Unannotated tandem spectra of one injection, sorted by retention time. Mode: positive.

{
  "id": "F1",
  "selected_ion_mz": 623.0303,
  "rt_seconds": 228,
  "peaks": {"623.030": 100, "540.005": 98, "477.990": 39, "558.016": 32, "475.994": 28, "455.982": 21, "393.971": 20, "415.972": 16, "331.953": 15, "541.010": 11, "413.973": 11, "351.958": 10, "478.985": 7, "289.943": 7, "353.957": 6, "457.983": 6, "269.935": 6, "373.964": 5, "329.960": 5, "287.942": 5, "395.969": 5, "333.950": 5, "290.926": 5, "291.940": 4, "416.958": 4, "274.934": 4, "289.997": 4, "371.971": 4, "245.927": 4}
}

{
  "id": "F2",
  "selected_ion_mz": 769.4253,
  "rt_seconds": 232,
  "peaks": {"284.176": 100, "312.168": 84, "458.259": 82, "199.087": 57, "185.092": 45, "171.092": 43, "369.212": 34, "280.162": 30, "313.179": 25, "298.165": 24, "478.236": 23, "409.232": 22, "479.245": 22, "591.330": 21, "270.176": 19, "459.263": 15, "167.082": 15, "285.187": 14, "141.103": 14, "144.080": 14, "200.093": 11, "161.092": 9, "341.222": 9, "284.085": 9, "567.299": 9, "479.211": 8, "310.158": 8, "274.179": 8, "769.421": 7, "227.086": 7, "609.351": 7, "285.132": 7, "281.156": 7, "238.121": 6, "370.225": 6, "610.353": 6}
}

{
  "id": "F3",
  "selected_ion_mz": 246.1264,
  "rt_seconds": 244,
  "peaks": {"246.127": 100, "244.113": 26, "130.063": 6, "165.139": 6, "217.085": 6, "154.053": 4, "191.085": 4, "231.090": 4, "107.047": 4, "165.119": 4, "228.083": 3, "119.001": 3, "230.083": 3, "97.929": 3, "178.936": 2, "135.008": 2, "166.962": 2}
}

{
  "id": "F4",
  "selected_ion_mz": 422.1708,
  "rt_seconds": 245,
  "peaks": {"120.079": 100, "132.078": 37, "105.071": 13, "229.095": 12, "121.068": 10, "130.066": 8, "257.079": 8, "201.106": 7, "321.140": 7, "187.087": 7, "179.084": 6, "215.036": 6, "312.056": 6, "339.225": 6, "183.068": 6, "321.112": 6, "236.155": 5, "274.153": 5, "103.052": 5, "144.072": 5, "105.043": 5, "230.106": 5, "263.095": 5, "117.061": 5, "406.987": 5, "206.119": 5, "292.215": 5, "112.116": 5, "333.072": 5, "388.233": 5}
}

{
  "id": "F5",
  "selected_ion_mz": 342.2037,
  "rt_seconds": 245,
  "peaks": {"218.153": 100, "119.047": 63, "219.155": 19, "225.110": 7, "225.089": 7, "262.123": 7, "107.045": 6, "195.085": 6, "225.067": 6, "131.051": 6, "107.030": 5, "137.058": 5, "169.995": 5, "119.018": 5, "120.043": 5, "233.033": 4, "217.208": 4, "189.070": 4}
}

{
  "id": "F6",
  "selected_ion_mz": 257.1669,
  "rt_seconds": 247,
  "peaks": {"257.168": 100, "175.089": 79, "176.089": 16, "218.095": 8, "177.140": 6, "177.088": 5, "178.128": 4, "176.052": 4, "157.088": 4, "151.032": 4, "95.041": 3, "167.018": 3, "103.051": 3, "230.106": 3}
}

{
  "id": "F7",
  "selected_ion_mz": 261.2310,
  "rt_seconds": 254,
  "peaks": {"179.150": 100, "97.077": 62, "261.230": 57, "180.163": 15, "177.137": 9, "177.082": 8, "156.080": 8, "214.213": 7, "195.086": 6, "243.102": 6, "157.097": 6, "97.050": 6, "112.083": 6, "105.036": 5, "118.066": 5, "259.075": 5, "167.087": 5, "114.119": 5, "131.009": 5, "217.104": 5, "126.066": 5, "219.165": 5, "145.022": 5}
}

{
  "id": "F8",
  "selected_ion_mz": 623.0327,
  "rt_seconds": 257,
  "peaks": {"540.005": 100, "623.033": 77, "477.989": 44, "558.017": 36, "393.970": 25, "475.994": 24, "455.983": 19, "413.981": 16, "415.970": 16, "331.952": 10, "541.011": 10, "289.945": 8, "351.961": 7, "287.947": 7, "353.952": 6, "291.934": 6, "290.928": 6, "457.984": 6, "373.963": 6, "395.965": 5, "125.990": 5, "269.929": 5, "204.970": 5, "478.990": 4, "416.954": 4, "245.937": 4}
}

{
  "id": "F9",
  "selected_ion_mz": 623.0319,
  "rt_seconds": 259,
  "peaks": {"540.006": 100, "623.031": 98, "477.988": 39, "558.019": 36, "455.988": 25, "393.969": 24, "475.990": 23, "413.974": 17, "331.956": 16, "415.975": 15, "351.957": 11, "541.009": 11, "289.942": 10, "329.956": 7, "457.979": 7, "353.957": 6, "478.975": 6, "559.013": 6, "391.980": 5, "395.961": 5, "287.948": 5, "291.933": 5, "204.976": 4, "354.941": 4, "125.990": 4, "290.926": 4, "245.937": 4, "352.942": 4, "373.956": 4}
}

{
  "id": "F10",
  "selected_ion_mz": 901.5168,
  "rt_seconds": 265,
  "peaks": {"302.148": 100, "338.242": 66, "437.310": 45, "239.174": 41, "465.212": 19, "303.151": 16, "339.244": 15, "438.313": 12, "211.179": 7, "600.372": 7, "409.319": 6, "240.178": 6, "261.126": 6, "310.246": 5, "466.210": 5, "205.098": 4}
}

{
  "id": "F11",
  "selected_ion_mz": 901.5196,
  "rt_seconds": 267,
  "peaks": {"302.147": 100, "338.243": 71, "437.314": 46, "239.173": 39, "465.216": 33, "339.246": 25, "303.152": 23, "438.302": 16, "205.095": 13, "600.374": 12, "409.319": 11, "211.179": 10, "239.139": 10, "240.179": 10, "465.153": 9, "233.131": 9, "235.149": 6, "261.124": 6, "340.244": 6, "439.318": 5, "304.154": 5, "199.144": 5, "466.228": 5, "183.178": 4}
}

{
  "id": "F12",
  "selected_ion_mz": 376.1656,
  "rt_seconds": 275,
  "peaks": {"244.108": 100, "117.067": 33, "245.103": 19, "360.173": 18, "376.169": 16, "217.091": 13, "118.070": 12, "360.134": 11, "243.105": 10, "215.088": 9, "230.093": 7, "213.096": 7, "167.992": 7, "144.089": 7, "174.118": 6, "133.114": 6, "287.121": 6, "288.139": 6, "241.096": 5, "361.107": 5, "243.083": 5, "154.080": 5, "100.112": 5, "115.052": 5, "215.119": 5, "163.074": 5, "253.192": 5, "210.182": 5, "246.092": 5, "262.099": 5, "117.048": 5, "242.947": 5, "263.169": 4, "374.243": 4, "361.186": 4, "297.080": 4}
}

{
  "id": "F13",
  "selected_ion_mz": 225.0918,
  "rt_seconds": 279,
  "peaks": {"209.018": 100, "167.991": 96, "208.032": 90, "207.027": 78, "169.034": 70, "149.022": 57, "105.069": 52, "153.061": 51, "166.988": 51, "165.061": 50, "207.064": 50, "210.013": 43, "150.016": 40, "155.073": 40, "165.973": 40, "191.001": 36, "122.026": 35, "177.997": 34, "119.049": 32, "182.074": 32, "189.021": 31, "223.170": 31, "195.077": 30, "196.950": 30}
}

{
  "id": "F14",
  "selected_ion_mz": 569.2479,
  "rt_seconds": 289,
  "peaks": {"553.242": 100, "569.244": 50, "554.255": 40, "475.332": 28, "535.244": 22, "473.281": 21, "517.212": 20, "457.323": 19, "535.210": 15, "225.192": 11, "491.316": 11, "327.087": 10, "476.338": 9, "381.319": 9, "142.935": 9, "492.294": 8, "517.257": 8, "473.331": 8, "438.279": 7, "455.298": 7, "458.331": 7, "142.904": 7, "551.239": 6, "421.297": 6, "97.087": 6, "491.279": 6, "559.247": 6, "273.143": 6, "439.309": 6, "527.238": 5, "187.147": 5, "283.107": 5, "346.268": 5, "471.282": 5, "555.231": 5}
}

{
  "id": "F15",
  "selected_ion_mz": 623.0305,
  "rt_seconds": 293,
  "peaks": {"540.006": 100, "623.032": 81, "477.987": 36, "558.015": 28, "393.971": 21, "475.996": 20, "455.987": 16, "413.976": 14, "541.014": 13, "415.971": 13, "331.954": 11, "351.956": 6, "478.989": 6, "457.984": 6, "289.948": 5, "291.938": 5, "269.935": 5, "290.931": 4, "125.990": 4, "353.956": 4}
}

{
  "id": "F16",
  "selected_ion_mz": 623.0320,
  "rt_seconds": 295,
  "peaks": {"540.006": 100, "623.031": 97, "477.990": 47, "558.018": 40, "393.971": 26, "475.991": 24, "455.980": 20, "415.970": 16, "413.976": 14, "541.005": 12, "331.954": 12, "351.962": 11, "289.946": 9, "329.958": 8, "291.935": 6, "290.929": 6, "373.969": 6, "395.963": 6, "204.970": 5, "353.960": 5, "287.949": 5, "269.940": 5, "478.981": 5, "457.982": 5, "333.945": 5, "311.945": 5, "559.019": 5, "602.020": 5, "352.940": 4, "309.951": 4, "245.938": 4, "394.976": 4, "542.018": 4}
}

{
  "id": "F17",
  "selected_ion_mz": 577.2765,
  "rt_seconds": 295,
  "peaks": {"577.279": 100, "142.937": 15, "575.264": 9, "539.234": 8, "557.240": 7, "265.082": 6, "455.312": 5, "457.319": 5, "325.151": 4, "273.224": 3, "544.296": 3, "575.215": 3, "562.336": 3, "184.078": 3, "147.988": 3, "140.065": 3, "379.303": 3, "295.143": 2, "160.948": 2, "526.283": 2, "526.248": 2, "207.106": 2, "110.080": 2, "572.261": 2, "253.207": 2, "321.140": 2, "204.003": 2, "325.128": 2, "425.257": 2, "506.324": 2, "351.189": 2, "325.256": 2, "387.206": 2, "285.157": 2, "365.283": 2, "378.929": 2}
}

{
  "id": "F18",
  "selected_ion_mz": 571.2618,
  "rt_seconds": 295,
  "peaks": {"571.263": 100, "489.348": 27, "319.134": 23, "475.339": 19, "471.349": 19, "316.930": 19, "553.256": 17, "569.248": 17, "457.330": 14, "553.220": 13, "490.369": 11, "320.130": 11, "489.276": 11, "318.921": 11, "517.221": 8, "535.247": 8, "189.038": 8, "405.107": 8, "471.278": 8, "453.337": 8, "569.186": 7, "336.946": 7, "554.254": 7, "217.093": 7, "334.948": 7, "476.325": 7, "453.255": 6, "305.115": 6, "318.189": 6, "315.182": 6, "333.151": 6, "551.247": 6, "163.062": 6, "168.991": 5, "304.109": 5, "316.179": 5}
}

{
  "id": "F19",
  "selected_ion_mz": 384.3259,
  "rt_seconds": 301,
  "peaks": {"384.323": 100, "301.083": 88, "131.085": 37, "117.070": 32, "257.190": 29, "339.170": 28, "302.080": 25, "143.088": 24, "283.111": 21, "303.078": 16, "105.065": 16, "129.066": 13, "166.986": 13, "215.144": 11, "117.049": 10, "235.097": 10, "112.107": 10, "185.131": 9, "119.085": 9, "223.114": 9, "108.089": 9, "258.028": 8, "157.105": 8, "199.150": 8, "171.096": 8, "352.196": 8, "165.976": 8, "145.097": 8, "133.095": 8, "327.077": 7, "147.034": 7, "239.173": 7, "258.198": 6, "132.091": 6, "249.009": 6, "233.037": 6}
}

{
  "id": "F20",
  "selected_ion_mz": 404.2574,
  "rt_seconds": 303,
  "peaks": {"265.158": 100, "343.204": 33, "266.161": 19, "344.208": 8, "223.109": 6, "281.187": 5, "187.110": 4}
}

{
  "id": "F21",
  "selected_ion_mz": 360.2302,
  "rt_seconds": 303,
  "peaks": {"265.158": 100, "266.162": 19, "343.204": 16, "187.111": 9, "223.111": 8}
}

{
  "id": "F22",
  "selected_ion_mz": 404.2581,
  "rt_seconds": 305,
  "peaks": {"265.158": 100, "343.202": 30, "266.162": 19, "187.112": 11, "119.087": 10, "214.987": 7, "281.186": 6, "344.204": 6, "265.091": 5}
}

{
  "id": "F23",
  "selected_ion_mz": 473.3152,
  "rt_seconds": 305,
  "peaks": {"265.157": 100, "343.201": 69, "266.155": 16, "344.202": 14, "131.115": 11, "343.159": 11, "473.320": 8, "187.112": 6, "223.103": 5, "181.107": 5, "454.288": 5, "237.169": 4}
}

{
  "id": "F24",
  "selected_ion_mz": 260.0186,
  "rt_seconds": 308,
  "peaks": {"165.977": 100, "166.985": 98, "260.018": 48, "167.976": 11, "168.981": 7, "207.007": 7, "122.002": 7, "136.023": 7, "183.993": 7, "121.088": 7, "227.039": 6, "108.002": 5, "187.088": 4, "138.969": 4, "202.080": 4, "165.928": 4}
}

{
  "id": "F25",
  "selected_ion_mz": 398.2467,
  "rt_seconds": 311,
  "peaks": {"237.128": 100, "117.069": 92, "231.118": 84, "115.052": 37, "353.196": 28, "216.092": 27, "281.189": 25, "229.102": 24, "238.137": 23, "232.120": 22, "263.132": 17, "119.079": 14, "223.112": 14, "353.147": 14, "131.081": 13, "267.116": 13, "219.114": 12, "354.201": 11, "203.136": 11, "298.277": 10, "181.100": 9, "153.069": 9, "231.069": 9, "195.067": 9, "159.081": 8, "280.265": 8, "230.111": 8, "263.100": 8, "223.083": 8, "240.202": 8, "193.090": 7, "277.143": 7, "231.044": 7, "315.107": 7, "287.161": 7, "255.121": 7}
}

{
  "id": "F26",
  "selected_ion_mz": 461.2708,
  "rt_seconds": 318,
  "peaks": {"198.033": 100, "109.100": 39, "253.194": 34, "159.116": 16, "254.197": 13, "280.113": 11, "215.176": 11, "199.024": 11, "381.311": 10, "363.303": 10, "161.130": 10, "173.136": 9, "147.115": 8, "213.164": 8, "157.107": 8, "145.098": 7, "201.166": 7, "255.206": 7, "214.163": 6, "252.192": 6, "105.065": 6, "131.077": 6, "199.142": 6, "197.130": 6, "227.179": 6, "183.114": 6, "95.085": 5, "169.098": 5, "365.320": 5, "211.141": 5, "143.084": 5, "240.179": 5, "174.021": 5, "171.123": 5, "100.114": 5, "239.174": 5}
}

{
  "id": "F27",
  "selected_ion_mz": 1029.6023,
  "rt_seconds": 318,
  "peaks": {"479.281": 100, "461.269": 98, "481.297": 89, "463.285": 52, "480.286": 32, "462.275": 31, "399.325": 28, "401.342": 28, "482.300": 20, "464.290": 13, "255.209": 12, "400.329": 12, "383.327": 11, "381.313": 11, "271.206": 10, "253.195": 10, "109.101": 9, "273.219": 7, "402.346": 7, "254.198": 5, "517.321": 4, "483.288": 4, "497.293": 4, "515.307": 4}
}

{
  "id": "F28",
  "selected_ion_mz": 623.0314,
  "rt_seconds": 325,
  "peaks": {"623.031": 100, "540.004": 100, "477.988": 43, "558.014": 32, "393.974": 23, "455.988": 21, "475.995": 20, "415.973": 17, "331.952": 16, "413.977": 13, "541.010": 12, "351.959": 11, "289.944": 9, "478.980": 7, "457.986": 7, "559.022": 6, "287.951": 6, "373.967": 6, "269.937": 6, "333.950": 5, "204.975": 5, "416.959": 4, "291.938": 4, "353.960": 4, "494.007": 4, "561.281": 4}
}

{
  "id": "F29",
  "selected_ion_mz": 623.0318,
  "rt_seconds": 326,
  "peaks": {"540.005": 100, "623.034": 94, "477.982": 40, "558.015": 30, "475.993": 27, "393.970": 26, "455.985": 24, "413.978": 17, "541.009": 14, "415.965": 12, "331.953": 11, "351.958": 7, "457.981": 7, "478.984": 7, "352.949": 6, "353.956": 5, "561.285": 5, "287.949": 5, "245.936": 4, "290.925": 4, "291.935": 4}
}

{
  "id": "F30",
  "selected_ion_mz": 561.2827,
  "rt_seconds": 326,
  "peaks": {"561.283": 100, "142.937": 51, "559.270": 4, "441.324": 3, "442.321": 3, "265.175": 3, "160.949": 2, "147.111": 2}
}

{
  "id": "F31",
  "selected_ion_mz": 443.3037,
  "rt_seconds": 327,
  "peaks": {"265.157": 100, "343.205": 97, "266.161": 23, "344.206": 23, "441.287": 21, "99.090": 17, "263.141": 7, "264.139": 5, "342.192": 5}
}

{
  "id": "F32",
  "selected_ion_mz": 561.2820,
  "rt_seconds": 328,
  "peaks": {"561.281": 100, "142.937": 53, "559.275": 8, "393.129": 5, "160.948": 4, "441.341": 3, "147.115": 3, "291.144": 3, "144.936": 2, "290.219": 2, "112.100": 2, "265.160": 2}
}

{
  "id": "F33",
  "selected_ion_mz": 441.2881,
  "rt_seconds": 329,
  "peaks": {"265.157": 100, "343.204": 68, "263.142": 66, "341.186": 53, "441.284": 42, "99.090": 30, "266.162": 19, "342.190": 18, "211.113": 14, "344.209": 12, "264.144": 11, "225.128": 11, "237.126": 9, "117.067": 8, "183.081": 6, "187.114": 6, "339.172": 6, "195.115": 6, "105.069": 5, "209.100": 5, "196.084": 4, "340.182": 4, "119.081": 4}
}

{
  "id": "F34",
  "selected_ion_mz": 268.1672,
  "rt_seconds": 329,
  "peaks": {"136.074": 100, "237.047": 23, "119.048": 22, "109.010": 22, "215.078": 22, "206.100": 19, "236.041": 18, "133.105": 18, "197.138": 15, "151.150": 14, "167.145": 12, "233.104": 12, "105.071": 11, "210.105": 11, "205.100": 11, "109.075": 10, "155.111": 10, "137.054": 10, "213.126": 10, "241.093": 10, "220.078": 9, "224.028": 9}
}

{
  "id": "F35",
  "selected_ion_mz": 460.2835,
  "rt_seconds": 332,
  "peaks": {"265.159": 100, "343.200": 30, "266.160": 17, "344.209": 11, "187.110": 4}
}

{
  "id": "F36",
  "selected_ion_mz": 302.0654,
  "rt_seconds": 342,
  "peaks": {"115.052": 100, "117.068": 70, "167.993": 48, "131.084": 34, "284.049": 28, "116.056": 13, "259.172": 12, "155.085": 11, "249.056": 11, "109.099": 10, "118.074": 10, "159.115": 10, "165.972": 10, "199.147": 8, "168.998": 7, "282.035": 7, "143.081": 6, "119.083": 6, "166.985": 6, "171.084": 6, "254.189": 6, "144.085": 5, "250.069": 5, "137.095": 5, "285.056": 4, "133.098": 4}
}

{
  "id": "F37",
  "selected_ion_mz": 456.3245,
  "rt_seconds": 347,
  "peaks": {"265.157": 100, "343.206": 58, "266.160": 20, "344.208": 12, "119.085": 6, "456.322": 6, "223.108": 5}
}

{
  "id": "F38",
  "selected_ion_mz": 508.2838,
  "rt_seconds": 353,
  "peaks": {"265.157": 100, "343.203": 45, "266.160": 19, "344.206": 11}
}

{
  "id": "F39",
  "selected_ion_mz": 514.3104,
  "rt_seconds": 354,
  "peaks": {"117.067": 100, "265.158": 34, "171.090": 24, "118.075": 20, "237.118": 19, "231.112": 19, "343.212": 18, "313.284": 18, "239.142": 15, "459.254": 15, "266.158": 12, "312.293": 12, "115.050": 11, "167.993": 10, "121.066": 10, "255.230": 10, "182.100": 10, "344.207": 9, "459.220": 9, "117.045": 9, "313.255": 8, "192.108": 7, "383.282": 7, "104.102": 7, "184.069": 7, "341.194": 6, "192.087": 6, "469.235": 6, "181.097": 6, "287.155": 6, "459.145": 6, "314.196": 6, "143.084": 6, "258.060": 6, "217.107": 6, "267.153": 6}
}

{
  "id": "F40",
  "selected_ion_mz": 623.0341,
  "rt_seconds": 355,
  "peaks": {"540.006": 100, "623.036": 95, "477.992": 44, "558.017": 38, "475.990": 28, "393.971": 23, "455.987": 18, "541.015": 14, "415.975": 13, "413.976": 11, "351.957": 11, "289.945": 10, "331.955": 10, "478.987": 9, "248.982": 8, "457.979": 7, "287.948": 7, "395.960": 6, "353.953": 6, "311.945": 5, "291.937": 5, "125.991": 4, "373.963": 4, "329.953": 4, "184.069": 4}
}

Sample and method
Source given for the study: animalia
MS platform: maXis
Preparation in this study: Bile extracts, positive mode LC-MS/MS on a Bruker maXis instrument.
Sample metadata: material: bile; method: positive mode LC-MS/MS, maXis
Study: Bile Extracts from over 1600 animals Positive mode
